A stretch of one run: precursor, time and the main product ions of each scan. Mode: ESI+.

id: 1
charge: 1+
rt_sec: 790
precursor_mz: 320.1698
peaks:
100.048,1.00; 100.106,0.18; 101.055,0.30; 104.993,0.03
119.873,0.04; 153.019,0.03; 154.065,0.07; 180.968,0.32
184.898,0.22; 198.023,0.06; 202.912,0.37; 203.011,0.03
214.863,0.04; 216.890,0.03; 220.913,0.10; 241.810,0.03
253.840,0.03

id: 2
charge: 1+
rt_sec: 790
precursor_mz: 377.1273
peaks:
110.100,0.25; 128.938,0.19; 136.053,0.63; 137.047,0.19
156.067,0.20; 168.067,0.20; 215.861,0.35; 239.056,0.23
242.085,0.23; 255.076,0.30; 255.124,0.85; 256.107,0.36
274.846,0.19; 283.116,0.76; 284.128,1.00; 285.121,0.57
312.159,0.21; 331.086,0.35

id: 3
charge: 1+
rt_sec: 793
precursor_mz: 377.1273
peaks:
136.050,0.50; 152.902,0.12; 166.097,0.20; 186.884,0.18
201.071,0.17; 227.096,0.43; 228.108,0.12; 238.105,0.22
239.074,0.20; 243.077,0.21; 255.115,0.77; 256.124,0.14
269.102,0.14; 274.839,0.26; 283.121,0.34; 284.124,1.00
303.050,0.15; 331.070,0.14

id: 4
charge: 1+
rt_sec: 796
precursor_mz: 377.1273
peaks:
110.986,0.25; 166.099,0.24; 172.048,0.24; 203.107,0.17
227.098,0.20; 228.101,0.34; 241.069,0.19; 255.084,0.84
256.115,0.30; 267.101,0.35; 269.102,0.21; 283.115,0.65
284.129,1.00; 292.120,0.29; 303.079,0.22; 312.143,0.32
313.158,0.26; 316.938,0.19

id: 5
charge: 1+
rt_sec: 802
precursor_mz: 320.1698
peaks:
100.046,1.00; 100.118,0.04; 120.096,0.15; 122.076,0.04
124.953,0.04; 125.063,0.10; 125.928,0.07; 141.089,0.03
156.961,0.08; 182.096,0.06; 186.910,0.25; 196.167,0.03
202.903,0.30; 214.854,0.24; 264.884,0.05; 274.849,0.10
274.910,0.05; 283.033,0.12

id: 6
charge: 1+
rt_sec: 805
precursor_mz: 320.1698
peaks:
100.047,1.00; 100.943,0.34; 111.043,0.12; 113.980,0.12
118.916,0.12; 121.918,0.27; 123.057,0.14; 125.059,0.21
136.908,0.15; 140.917,0.08; 150.904,0.10; 156.953,0.07
158.910,0.26; 178.955,0.07; 179.052,0.22; 200.914,0.12
202.910,0.26; 289.854,0.18

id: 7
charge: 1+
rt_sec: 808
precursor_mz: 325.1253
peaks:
102.927,0.18; 119.968,0.04; 128.947,0.08; 134.902,0.04
143.081,0.24; 149.980,0.07; 166.955,0.07; 169.002,0.05
181.108,0.06; 202.905,0.14; 212.869,0.08; 214.859,0.11
215.862,0.14; 220.913,1.00; 221.088,0.04; 232.875,0.08
232.925,0.08; 259.900,0.06

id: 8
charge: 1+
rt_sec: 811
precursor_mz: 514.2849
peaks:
100.048,1.00; 101.995,0.12; 107.880,0.06; 136.059,0.15
192.971,0.08; 204.035,0.21; 215.081,0.07; 222.986,0.07
268.087,0.14; 302.890,0.50; 311.873,0.08; 328.942,0.42
342.827,0.16; 356.230,0.06; 380.073,0.10; 384.764,0.25
430.783,0.21; 443.042,0.06

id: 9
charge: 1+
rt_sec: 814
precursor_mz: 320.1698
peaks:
100.048,1.00; 101.045,0.09; 105.875,0.07; 119.936,0.15
125.055,0.09; 125.897,0.06; 130.880,0.09; 152.902,0.33
153.005,0.07; 153.057,0.09; 153.084,0.04; 159.900,0.09
189.063,0.17; 196.853,0.27; 197.949,0.07; 202.920,0.14
228.882,0.09; 291.794,0.04

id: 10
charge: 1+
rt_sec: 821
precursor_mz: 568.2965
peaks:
113.071,0.31; 120.074,0.21; 124.993,0.36; 177.089,0.20
193.054,0.29; 194.149,1.00; 215.889,0.18; 224.106,0.29
267.967,0.10; 268.040,0.10; 279.728,0.12; 292.813,0.35
342.009,0.41; 367.783,0.28; 397.993,0.26; 423.961,0.34
461.718,0.11; 478.134,0.10

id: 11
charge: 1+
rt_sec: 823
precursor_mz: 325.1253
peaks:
105.028,0.28; 105.066,1.00; 112.964,0.44; 147.054,0.12
152.005,0.48; 152.869,0.09; 153.962,0.48; 160.096,0.27
160.892,0.32; 178.053,0.29; 192.923,0.17; 194.046,0.19
198.058,0.25; 202.908,0.48; 220.913,0.62; 246.871,0.33
250.303,0.44; 264.231,0.13

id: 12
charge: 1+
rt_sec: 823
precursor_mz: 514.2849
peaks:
100.045,1.00; 101.120,0.16; 117.051,0.60; 136.052,0.06
161.076,0.20; 181.083,0.24; 216.809,0.09; 259.147,0.10
305.235,0.07; 320.836,0.12; 322.043,0.08; 324.883,0.12
334.770,0.06; 372.013,0.06; 389.781,0.14; 393.294,0.18
427.772,0.06; 438.704,0.44

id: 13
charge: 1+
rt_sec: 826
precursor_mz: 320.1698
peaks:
100.046,1.00; 100.964,0.08; 101.030,0.06; 108.041,0.09
140.922,0.21; 142.923,0.12; 145.027,0.08; 152.907,0.17
153.833,0.17; 155.085,0.11; 155.949,0.07; 170.949,0.11
183.910,0.13; 188.906,0.27; 200.930,0.16; 202.910,0.80
244.873,0.12; 256.826,0.21

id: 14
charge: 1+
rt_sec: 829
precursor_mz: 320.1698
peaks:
100.048,1.00; 101.013,0.03; 143.019,0.03; 160.905,0.19
182.904,0.08; 182.950,0.04; 192.865,0.04; 202.886,0.05
202.911,0.04; 210.862,0.03; 211.903,0.02; 215.864,0.10
229.865,0.07; 240.849,0.07; 253.270,0.03; 256.843,0.04
271.875,0.03; 295.276,0.03

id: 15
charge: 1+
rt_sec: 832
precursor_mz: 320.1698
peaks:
100.047,1.00; 101.047,0.05; 101.067,0.05; 105.015,0.11
109.042,0.12; 122.948,0.07; 135.077,0.05; 145.099,0.08
148.033,0.06; 160.093,0.12; 162.907,0.09; 171.057,0.13
201.061,0.04; 202.910,0.24; 214.856,0.16; 256.825,0.16
274.835,0.09; 304.148,0.05

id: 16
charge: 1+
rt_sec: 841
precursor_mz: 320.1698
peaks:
100.047,1.00; 101.052,0.26; 101.867,0.03; 102.128,0.04
105.004,0.03; 126.090,0.03; 127.030,0.03; 138.959,0.03
140.911,0.10; 144.920,0.05; 156.899,0.03; 168.921,0.03
169.911,0.07; 181.960,0.03; 184.905,0.10; 202.912,0.06
220.915,0.22; 299.876,0.04

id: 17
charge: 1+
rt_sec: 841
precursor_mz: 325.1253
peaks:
122.060,0.10; 136.005,0.10; 146.903,0.50; 148.069,0.10
152.902,0.98; 152.975,0.15; 172.924,0.22; 184.903,0.22
184.946,0.10; 188.884,0.37; 188.962,0.10; 189.030,0.18
202.905,1.00; 216.156,0.13; 251.079,0.72; 264.881,0.45
291.116,0.18; 301.104,0.52

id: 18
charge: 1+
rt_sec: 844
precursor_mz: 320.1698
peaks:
100.046,1.00; 125.056,0.79; 125.858,0.05; 129.082,0.07
132.917,0.16; 140.959,0.22; 150.060,0.14; 150.898,0.59
184.893,0.25; 186.818,0.07; 186.916,0.42; 188.930,0.22
200.032,0.07; 202.902,0.60; 220.926,0.27; 242.847,0.08
244.892,0.23; 244.967,0.05

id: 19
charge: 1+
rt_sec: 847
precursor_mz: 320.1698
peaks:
100.046,1.00; 100.993,0.11; 101.058,0.24; 116.975,0.26
119.084,0.18; 125.055,0.27; 125.074,0.22; 132.016,0.12
132.974,0.17; 133.025,0.06; 162.897,0.11; 162.916,0.08
184.922,0.06; 195.047,0.18; 200.911,0.09; 202.907,0.56
218.031,0.06; 264.860,0.10

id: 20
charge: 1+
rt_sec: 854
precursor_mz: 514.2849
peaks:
100.048,1.00; 117.048,0.24; 160.066,0.07; 215.115,0.23
237.106,0.09; 282.895,0.07; 310.763,0.29; 320.801,0.06
325.112,0.07; 342.765,0.07; 358.189,0.10; 380.193,0.08
390.851,0.06; 394.758,0.14; 403.235,0.06; 414.763,0.07
456.180,0.26; 457.940,0.12

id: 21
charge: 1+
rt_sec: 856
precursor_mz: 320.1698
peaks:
100.049,1.00; 100.122,0.16; 130.880,0.44; 131.074,0.28
146.926,0.16; 158.090,0.15; 172.861,0.34; 175.031,0.10
184.913,0.14; 196.867,0.21; 197.080,0.57; 201.910,0.22
202.900,0.48; 215.871,0.10; 235.126,0.21; 256.837,0.34
303.365,0.24; 311.172,0.11

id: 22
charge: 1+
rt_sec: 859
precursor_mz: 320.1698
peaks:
100.009,0.05; 100.046,1.00; 105.954,0.12; 123.053,0.04
128.869,0.09; 128.923,0.21; 130.917,0.07; 131.046,0.35
145.063,0.20; 160.914,0.05; 171.062,0.05; 186.913,0.24
198.921,0.06; 202.907,0.13; 220.915,0.10; 224.872,0.09
228.905,0.25; 244.878,0.17

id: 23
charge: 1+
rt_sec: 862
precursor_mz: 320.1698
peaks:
100.049,1.00; 101.059,0.10; 102.051,0.17; 104.938,0.13
119.006,0.17; 119.081,0.15; 122.945,0.28; 124.987,0.32
134.029,0.11; 140.948,0.25; 163.894,0.22; 188.858,0.08
188.900,0.13; 202.911,0.40; 214.852,0.51; 220.915,0.58
228.875,0.27; 296.793,0.10

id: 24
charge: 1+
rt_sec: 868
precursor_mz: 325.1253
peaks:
120.949,0.39; 120.982,0.08; 126.970,0.14; 148.053,0.11
154.872,1.00; 164.870,0.15; 173.102,0.24; 184.887,0.57
192.877,0.14; 198.916,0.38; 218.954,0.08; 220.866,0.08
220.920,0.16; 230.831,0.13; 246.794,0.08; 246.870,0.25
246.916,0.07; 255.135,0.14

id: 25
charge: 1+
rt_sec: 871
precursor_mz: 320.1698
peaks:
100.045,1.00; 100.920,0.12; 101.043,0.26; 101.116,0.13
125.981,0.39; 136.945,0.11; 145.050,0.42; 151.121,0.11
160.901,0.60; 184.902,0.23; 196.863,0.17; 198.900,0.11
202.909,0.35; 207.094,0.46; 220.932,0.12; 221.954,0.21
232.866,0.41; 232.915,0.14

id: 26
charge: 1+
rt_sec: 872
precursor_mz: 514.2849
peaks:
100.045,1.00; 100.094,0.09; 104.053,0.42; 135.076,0.10
135.889,0.06; 153.069,0.05; 172.099,0.11; 213.765,0.06
216.147,0.19; 253.279,0.05; 302.272,0.07; 318.784,0.15
332.855,0.29; 332.924,0.06; 379.765,0.39; 402.824,0.21
409.093,0.13; 446.780,0.05

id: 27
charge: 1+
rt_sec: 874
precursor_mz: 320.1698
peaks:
100.046,1.00; 100.933,0.14; 101.054,0.70; 109.062,0.51
126.159,0.05; 128.953,0.12; 136.092,0.08; 140.013,0.09
152.873,0.09; 152.904,0.07; 159.895,0.21; 171.070,0.12
172.860,0.94; 173.014,0.06; 177.026,0.44; 182.910,0.34
198.937,0.21; 244.876,0.14

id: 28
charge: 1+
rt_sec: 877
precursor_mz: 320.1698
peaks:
100.047,1.00; 116.932,0.18; 129.017,0.04; 141.171,0.05
145.025,0.20; 152.900,0.19; 156.008,0.19; 160.970,0.27
161.015,0.07; 171.023,0.05; 175.079,0.48; 183.912,0.05
188.914,0.19; 202.909,0.49; 220.068,0.05; 220.913,0.11
220.946,0.08; 290.799,0.08

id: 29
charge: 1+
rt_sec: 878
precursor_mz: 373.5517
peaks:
108.047,0.28; 125.070,0.14; 136.060,1.00; 140.912,0.11
148.056,0.09; 149.047,0.05; 150.057,0.08; 160.059,0.12
163.073,0.04; 164.080,0.04; 170.867,0.13; 227.086,0.15
235.810,0.06; 241.075,0.09; 255.118,0.17; 284.034,0.04
299.116,0.04; 303.062,0.07

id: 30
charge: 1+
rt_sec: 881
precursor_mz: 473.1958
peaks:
109.101,0.37; 171.033,0.11; 205.053,0.27; 215.126,0.09
255.109,0.25; 256.099,0.24; 270.812,0.11; 284.130,0.23
285.125,0.11; 294.119,0.17; 310.139,0.14; 312.151,1.00
313.161,0.21; 314.066,0.17; 314.168,0.10; 324.147,0.24
332.075,0.20; 355.736,0.11

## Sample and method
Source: Homo sapiens
Mass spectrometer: 6530 QTOF
Time: 2 h
Title: sildenafil human invitro metabolites as time
Repository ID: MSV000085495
